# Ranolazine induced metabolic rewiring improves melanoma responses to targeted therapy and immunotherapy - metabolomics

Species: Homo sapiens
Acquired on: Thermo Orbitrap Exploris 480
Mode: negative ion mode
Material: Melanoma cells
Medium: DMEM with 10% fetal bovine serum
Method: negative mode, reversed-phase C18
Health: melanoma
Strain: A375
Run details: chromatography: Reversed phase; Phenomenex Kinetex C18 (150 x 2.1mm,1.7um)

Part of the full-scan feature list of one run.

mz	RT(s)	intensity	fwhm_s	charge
377.290	128	6.9e5	16	-
459.260	128	5.5e5	2	-
195.139	128	2.8e5	2	-
287.223	128	2.2e5	3	-
359.262	128	2.0e5	7	-
413.166	128	1.6e5	8	-
287.186	128	1.5e5	2	-
243.160	128	1.1e5	8	-
369.265	128	9.3e4	3	-
472.347	128	8.9e4	1	-
355.249	128	8.9e4	5	-
99.045	128	8.0e4	2	-
381.229	128	6.9e4	3	-
166.994	128	6.4e4	1	-
343.231	128	9.5e4	12	-
299.259	128	8.1e4	1	-
786.506	128	7.0e4	3	-
390.329	128	6.7e4	3	-
404.328	128	6.4e4	3	-
119.947	128	5.8e4	3	-
758.498	128	3.0e5	8	-
227.402	128	2.9e5	1	-
219.103	128	2.6e5	1	-
428.313	128	2.1e5	1	-
241.217	128	1.8e5	6	-
433.263	128	5.5e4	2	-
443.196	129	4.5e5	14	-
442.329	129	3.6e5	1	-
382.307	129	2.2e5	1	-
313.202	129	2.2e5	3	-
580.362	129	1.7e5	10	-
73.030	129	1.6e5	16	-
297.207	129	1.3e5	3	-
557.461	129	1.1e5	1	-
223.020	129	1.1e5	21	-
422.258	129	1.0e5	8	-
677.449	129	7.8e4	4	-
78.919	129	7.8e4	2	-
351.217	129	6.6e4	2	-
435.122	129	7.1e5	1	1
421.106	129	2.7e5	1	-
412.171	129	2.2e5	12	-
447.171	129	2.0e5	5	-
267.114	129	1.8e5	2	-
597.368	129	1.7e5	10	1
378.294	129	1.6e5	6	-
375.309	129	1.3e5	5	-
404.151	129	1.3e5	2	-
75.009	129	8.5e4	3	-
445.200	129	7.2e4	1	-
99.009	129	5.1e4	2	-
285.207	129	6.7e5	2	-
473.218	129	4.1e5	2	1
299.223	129	3.2e5	2	1
375.239	129	2.9e5	2	-
459.202	129	1.2e5	1	-
377.201	129	1.1e5	1	-
315.218	129	1.1e5	2	-
389.335	129	1.1e5	3	-
431.177	129	8.2e4	6	-
762.456	129	7.8e4	2	-
257.103	129	6.7e4	4	-
329.161	129	6.5e4	6	-
314.242	129	6.0e4	2	-
367.249	129	5.7e4	2	-
222.077	130	4.8e5	1	-
106.041	130	4.5e5	1	-
343.267	130	4.2e5	16	-
169.123	130	1.7e5	4	-
760.946	130	8.3e4	5	-
401.273	130	6.2e4	4	-
97.328	130	1.8e5	5	-
389.331	130	1.7e5	3	-
452.295	130	9.0e4	3	-
273.134	130	6.4e4	4	-
134.047	130	6.1e4	2	-
225.111	130	2.6e5	1	-
307.078	130	2.4e5	1	-
368.265	130	1.5e5	1	-
631.516	130	1.3e5	1	-
523.295	130	1.2e5	1	-
213.186	130	1.1e5	11	-
345.283	130	9.3e4	8	-
541.305	130	7.2e4	1	-
166.994	130	6.9e4	2	-
117.056	130	5.5e4	2	-
239.126	130	6.2e5	2	-
839.487	130	2.3e5	2	1
325.257	130	9.0e4	5	-
242.176	130	7.4e4	3	-
241.108	130	7.3e4	2	-
419.328	130	7.0e4	2	-
136.893	130	6.3e4	4	-
570.068	131	5.7e5	1	1
524.042	131	5.0e5	1	-
556.053	131	3.0e5	1	-
381.049	131	2.4e5	1	-
526.039	131	2.3e5	1	-
122.017	131	2.0e5	1	-
253.181	131	1.8e5	4	-
289.087	131	1.8e5	2	-
297.171	131	1.6e5	1	-
558.050	131	1.6e5	1	-
627.962	131	1.5e5	1	-
548.021	131	9.9e4	1	-
445.139	131	9.3e4	4	-
489.147	131	8.2e4	10	-
295.086	131	7.2e4	4	-
479.118	131	6.4e4	3	-
365.172	131	6.2e4	6	-
896.338	131	1.7e5	1	-
510.047	131	1.6e5	1	-
572.098	131	1.5e5	1	-
546.024	131	1.3e5	1	-
417.146	131	6.7e4	2	-
311.223	131	3.2e5	2	-
277.181	131	1.4e5	1	-
815.486	131	9.8e4	2	-
392.292	131	8.4e4	9	-
389.340	131	7.3e4	7	-
879.503	131	6.3e4	2	-
761.448	132	9.1e4	6	-
385.171	132	8.4e4	10	-
98.025	132	8.3e4	1	-
345.283	132	7.5e4	2	-
331.140	132	7.5e4	5	-
355.107	132	5.1e4	3	-
96.168	132	1.4e5	2	-
257.103	132	7.2e4	3	-
241.181	132	6.0e5	2	1
327.218	132	4.8e5	2	1
403.306	132	4.6e5	21	-
391.270	132	4.4e5	2	1
257.212	132	4.1e5	2	-
488.895	132	3.4e5	1	-
432.868	132	3.3e5	1	-
521.182	132	3.0e5	1	-
318.905	132	2.9e5	1	-
490.892	132	2.5e5	1	-
375.277	132	2.1e5	10	-
381.241	132	2.0e5	1	-
361.278	132	1.9e5	14	-
316.908	132	1.8e5	1	-
521.387	132	1.7e5	8	-
476.877	132	1.6e5	1	-
320.902	132	1.5e5	1	-
455.267	132	1.4e5	18	-
688.581	132	1.3e5	8	-
472.882	132	1.3e5	1	-
491.869	132	1.2e5	1	-
367.168	132	1.2e5	4	-
486.898	132	1.2e5	1	-
309.207	132	1.0e5	11	-
736.513	132	8.1e4	4	-
444.142	132	7.7e4	2	-
91.305	132	5.7e4	6	-
426.877	133	4.7e5	1	-
569.333	133	3.4e5	1	1
474.879	133	3.2e5	1	-
421.281	133	2.2e5	1	-
353.207	133	2.1e5	5	-
526.258	133	2.0e5	2	-
493.866	133	1.2e5	1	-
536.406	133	1.1e5	6	-
418.271	133	1.1e5	14	-
397.236	133	1.0e5	2	-
319.177	133	9.3e4	4	-
225.150	133	2.7e5	3	-
308.198	133	1.2e5	9	-
361.259	133	7.7e4	2	-
199.134	133	6.0e4	1	-
842.506	133	3.0e5	2	-
343.249	133	1.4e5	3	-
404.310	133	1.3e5	15	-
406.307	133	9.6e4	10	-
714.897	133	8.5e4	2	-
393.312	133	7.2e4	3	-
378.301	133	6.8e4	3	-
222.125	133	6.4e4	2	-
315.254	133	4.0e5	2	-
359.244	133	7.5e4	2	-
173.118	133	7.1e4	3	-
850.560	133	6.3e4	3	-
135.895	134	3.5e5	3	-
297.047	134	3.2e5	1	-
385.260	134	2.0e5	3	-
420.154	134	1.1e5	1	-
672.498	134	6.5e4	3	-
392.309	134	6.8e5	15	-
91.022	134	6.2e5	1	-
593.373	134	5.8e5	15	-
473.385	134	5.7e5	8	1
841.502	134	5.7e5	2	-
701.594	134	5.2e5	11	1
611.402	134	4.9e5	5	1
405.304	134	4.5e5	12	-
315.075	134	4.4e5	1	-
299.223	134	4.4e5	1	-
617.482	134	4.4e5	6	1
346.260	134	4.3e5	1	-
314.078	134	4.0e5	1	-
587.472	134	3.9e5	1	1
403.325	134	3.4e5	17	-
509.261	134	2.8e5	7	1
381.195	134	2.8e5	6	-
97.328	134	2.6e5	11	-
421.299	134	2.5e5	9	-
653.358	134	2.5e5	4	-
579.357	134	2.4e5	5	-
429.213	134	2.3e5	1	-
687.579	134	2.3e5	14	-
706.900	134	2.3e5	3	2
791.487	134	2.3e5	2	1
785.670	134	2.0e5	3	-
132.900	134	2.0e5	2	-
654.360	134	1.7e5	4	-
561.438	134	1.5e5	2	-
435.278	134	1.5e5	4	-
387.294	134	1.3e5	4	-
374.140	134	1.2e5	2	-
470.286	134	1.2e5	4	-
137.892	134	1.2e5	6	-
183.139	134	1.2e5	5	-
354.203	134	1.2e5	8	-
761.953	134	1.2e5	11	-
611.329	134	1.1e5	7	-
677.449	134	1.0e5	6	-
409.262	134	1.0e5	5	-
131.035	134	9.6e4	10	-
315.145	134	9.5e4	2	-
259.119	134	8.8e4	4	-
332.244	134	8.4e4	1	-
598.370	134	8.3e4	3	-
93.824	134	8.0e4	16	-
295.228	134	7.9e4	3	-
99.009	134	7.5e4	4	-
760.491	134	6.7e4	2	-
341.252	134	6.6e4	2	-
506.137	134	6.2e4	3	-
130.051	134	5.7e4	2	-
502.081	134	5.4e5	1	-
611.037	134	3.8e5	1	-
611.384	134	2.2e5	28	-
791.543	134	2.1e5	2	-
597.021	134	2.0e5	1	-
65.015	134	2.0e5	1	-
688.492	134	1.5e5	11	-
363.185	134	1.5e5	6	-
95.025	134	1.4e5	3	-
379.226	134	1.4e5	2	-
534.354	134	1.3e5	5	-
99.020	134	1.2e5	2	-
119.035	134	1.1e5	10	-
551.363	134	1.1e5	12	-
185.082	134	1.0e5	3	-
793.558	134	8.9e4	12	-
539.326	134	8.5e4	4	-
481.302	134	7.8e4	12	-
98.025	134	7.8e4	1	-
297.280	134	7.6e4	3	-
545.264	134	7.4e4	5	-
187.061	134	7.2e4	3	-
355.286	134	6.6e4	2	-
524.278	134	1.3e5	2	-
377.273	134	6.9e4	5	-
325.238	135	1.5e5	2	-
233.155	135	7.2e4	2	-
788.524	135	1.4e5	5	-
367.046	135	1.2e5	1	-
472.258	135	8.9e4	6	-
431.320	135	8.8e4	6	-
78.919	135	8.2e4	6	-
515.235	135	6.9e4	3	-
343.178	135	6.1e4	2	-
253.142	135	6.7e5	2	-
451.151	135	2.7e5	2	1
579.412	135	1.4e5	2	-
404.328	135	8.8e4	4	-
455.276	135	6.2e4	6	-
239.126	135	2.2e5	1	-
645.532	135	2.1e5	2	-
399.252	136	1.3e5	9	-
537.311	136	1.3e5	1	-
612.386	136	9.2e4	15	-
732.482	136	8.4e4	7	-
299.150	136	7.3e4	4	-
740.524	136	3.3e5	12	1
329.288	136	3.1e5	26	-
743.543	136	2.6e5	12	-
535.403	136	2.4e5	10	-
392.317	136	2.2e5	14	-
161.914	136	1.7e5	8	-
404.151	136	1.1e5	3	-
325.257	136	1.0e5	8	-
724.521	136	9.9e4	3	-
457.212	136	9.6e4	6	-
427.190	136	9.3e4	4	-
702.509	136	8.6e4	3	-
341.167	136	6.2e4	2	-
747.518	136	7.0e5	8	-
764.524	136	6.8e5	11	1
855.503	136	5.7e5	2	1
767.543	136	5.4e5	19	-
714.508	136	4.5e5	11	1
287.223	136	3.7e5	1	-
792.556	136	3.2e5	7	1
418.344	136	3.0e5	8	-
762.507	136	2.5e5	9	1
383.280	136	2.5e5	1	-
863.565	136	2.4e5	11	-
344.174	136	2.4e5	2	-
805.504	136	2.3e5	2	1
594.376	136	2.1e5	19	-
773.534	136	2.0e5	5	-
761.534	136	2.0e5	2	-
613.560	136	1.8e5	7	-
87.617	136	1.7e5	5	-
814.561	136	1.7e5	2	-
267.197	136	1.6e5	7	-
832.510	136	1.5e5	6	-
464.315	136	1.4e5	4	-
786.673	136	1.4e5	6	-
779.590	136	1.2e5	6	-
842.591	136	1.1e5	3	-
739.511	136	1.1e5	6	-
404.274	136	1.1e5	1	-
365.204	136	1.0e5	7	-
367.269	136	9.2e4	4	-
526.203	136	9.0e4	6	-
762.456	136	8.9e4	6	-
495.318	136	8.3e4	4	-
429.244	136	7.9e4	2	-
800.545	136	7.5e4	4	-
87.393	136	6.8e4	8	-
327.180	136	6.8e4	2	-
582.379	136	5.8e4	2	-
113.024	137	9.0e4	7	-
134.047	137	6.8e4	4	-
327.254	137	5.0e5	2	1
549.290	137	1.1e5	15	-
442.266	137	7.1e4	2	-
439.256	137	6.3e4	2	-
485.271	137	7.5e4	3	-
707.903	137	5.8e4	2	-
869.535	137	5.9e5	3	1
500.278	137	1.3e5	4	-
395.274	137	9.2e4	7	-
865.578	137	8.9e4	8	-
309.174	137	5.5e4	2	-
241.181	138	2.5e5	2	-
613.032	138	1.6e5	2	-
760.947	138	1.0e5	5	-
379.244	138	9.5e4	6	-
369.301	138	7.9e4	1	-
698.513	138	7.7e4	19	-
221.155	138	3.5e5	1	-
399.275	138	2.0e5	2	-
768.546	138	1.4e5	6	-
802.561	138	9.6e4	7	-
736.513	138	8.9e4	3	-
581.371	138	8.6e4	6	-
593.026	138	7.8e4	1	-
598.370	138	6.1e4	4	-
673.482	138	2.2e5	14	-
774.546	138	2.1e5	6	-
870.520	138	1.6e5	2	-
433.344	138	9.0e4	4	-
547.422	138	8.3e4	2	-
407.257	138	6.2e4	1	-
413.291	138	9.8e4	2	-
417.172	138	6.6e4	2	-
423.315	138	6.5e4	4	-
197.155	139	8.1e4	5	-
126.965	139	7.4e4	5	-
429.286	139	7.0e4	5	-
129.092	139	6.3e4	2	-
138.020	139	6.1e4	3	-
371.280	139	7.9e4	8	-
800.545	139	7.9e4	3	-
389.345	139	5.1e4	2	-
907.534	139	6.0e5	2	1
793.503	139	3.2e5	3	1
720.498	139	3.0e5	9	1
121.030	139	2.9e5	16	-
552.273	139	1.9e5	3	-
103.040	139	1.5e5	2	-
527.253	139	1.5e5	12	-
672.498	139	1.1e5	2	-
736.530	139	1.0e5	9	-
762.527	139	1.0e5	2	-
895.534	139	1.0e5	4	-
395.239	139	9.2e4	10	-
419.320	139	7.2e4	2	-
125.900	139	6.9e4	2	-
266.151	139	6.8e4	12	-
273.135	139	6.3e4	3	-
679.547	139	6.2e4	2	-
97.579	139	5.7e4	6	-
227.401	140	4.6e5	9	-
143.991	140	1.8e5	7	-
